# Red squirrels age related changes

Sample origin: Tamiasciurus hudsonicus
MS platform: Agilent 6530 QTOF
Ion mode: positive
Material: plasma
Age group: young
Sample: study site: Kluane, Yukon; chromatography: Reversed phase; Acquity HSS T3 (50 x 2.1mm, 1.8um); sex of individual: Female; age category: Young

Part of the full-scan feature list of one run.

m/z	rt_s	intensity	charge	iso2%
453.433	1723	2.1e3	-	-
856.982	1724	7.6e3	-	-
956.042	1724	4.0e3	-	-
767.820	1724	2.7e3	-	-
683.752	1724	2.5e3	1	40
880.990	1725	5.6e3	-	-
933.042	1725	4.4e3	1	19
74.088	1725	4.1e3	-	-
687.737	1725	4.0e3	-	-
143.036	1725	4.0e3	-	-
897.977	1725	3.3e3	-	-
603.683	1725	3.0e3	-	-
874.964	1725	2.8e3	-	-
186.004	1725	2.7e3	-	-
97.964	1725	2.7e3	-	-
188.995	1725	2.3e3	-	-
925.047	1725	2.3e3	-	-
930.051	1725	8.4e3	-	-
681.753	1725	4.0e3	-	-
138.976	1725	3.6e3	-	-
206.008	1725	2.8e3	-	-
601.667	1726	2.8e3	-	-
952.018	1726	2.4e3	-	-
951.012	1726	2.3e3	-	-
884.014	1727	8.5e3	1	-
879.988	1727	8.3e3	-	-
167.022	1727	7.2e3	-	-
159.992	1727	5.4e3	-	-
928.043	1727	2.5e3	-	-
688.738	1727	2.4e3	-	-
875.965	1727	2.4e3	-	-
923.273	1727	2.3e3	-	-
682.752	1727	2.2e3	-	-
931.776	1727	6.9e3	-	-
897.736	1727	2.4e3	-	-
185.126	1728	3.1e3	-	-
158.020	1728	2.7e3	-	-
697.771	1728	2.6e3	-	-
139.983	1728	2.2e3	-	-
882.762	1728	1.2e4	-	-
173.975	1729	6.9e3	-	-
101.961	1729	5.9e3	-	-
920.012	1729	3.3e3	1	-
922.268	1729	8.1e3	-	-
667.792	1729	6.5e3	-	-
950.008	1729	3.4e3	-	-
167.079	1729	2.9e3	-	-
855.979	1730	1.2e4	-	-
893.998	1730	3.7e3	1	-
694.828	1730	2.3e3	-	-
370.426	1730	1.1e4	1	-
393.376	1730	4.3e3	-	-
719.762	1730	2.9e3	1	-
721.777	1730	2.8e3	-	-
845.902	1730	2.1e3	-	-
674.758	1731	3.6e3	-	-
891.980	1731	2.1e3	1	-
576.646	1731	2.1e3	-	-
927.781	1732	2.7e3	-	-
879.745	1732	7.4e3	1	-
931.775	1732	7.2e3	-	-
926.791	1732	3.0e3	-	-
897.736	1732	2.7e3	-	-
874.725	1732	2.2e3	-	-
883.004	1734	1.1e4	-	-
955.038	1734	3.7e3	-	-
609.146	1734	3.3e3	-	-
683.748	1734	2.3e3	-	-
861.928	1734	2.2e3	-	-
133.933	1735	4.7e3	-	-
97.964	1735	2.8e3	-	-
897.987	1735	2.7e3	-	-
155.137	1735	2.2e3	-	-
934.042	1735	2.1e3	1	-
857.751	1736	6.1e3	-	-
857.981	1736	3.3e3	1	-
950.001	1736	3.7e3	-	-
900.024	1736	2.7e3	-	-
845.898	1736	2.3e3	1	-
138.976	1737	3.3e3	-	-
98.957	1737	2.7e3	-	-
874.970	1737	2.1e3	-	-
855.976	1737	1.2e4	-	-
182.988	1737	5.8e3	-	-
873.937	1738	3.8e3	-	-
185.129	1738	3.1e3	-	-
139.984	1738	2.4e3	-	-
918.006	1738	2.2e3	-	-
174.970	1738	7.9e3	-	-
575.641	1738	5.7e3	1	-
916.060	1738	2.3e3	-	-
169.995	1739	5.5e3	-	-
101.961	1739	5.2e3	-	-
927.041	1739	3.3e3	-	-
147.960	1739	2.5e3	-	-
926.000	1740	3.9e3	-	-
915.069	1741	3.1e3	-	-
155.011	1741	3.3e3	-	-
858.755	1741	3.3e3	1	-
188.995	1741	2.5e3	-	-
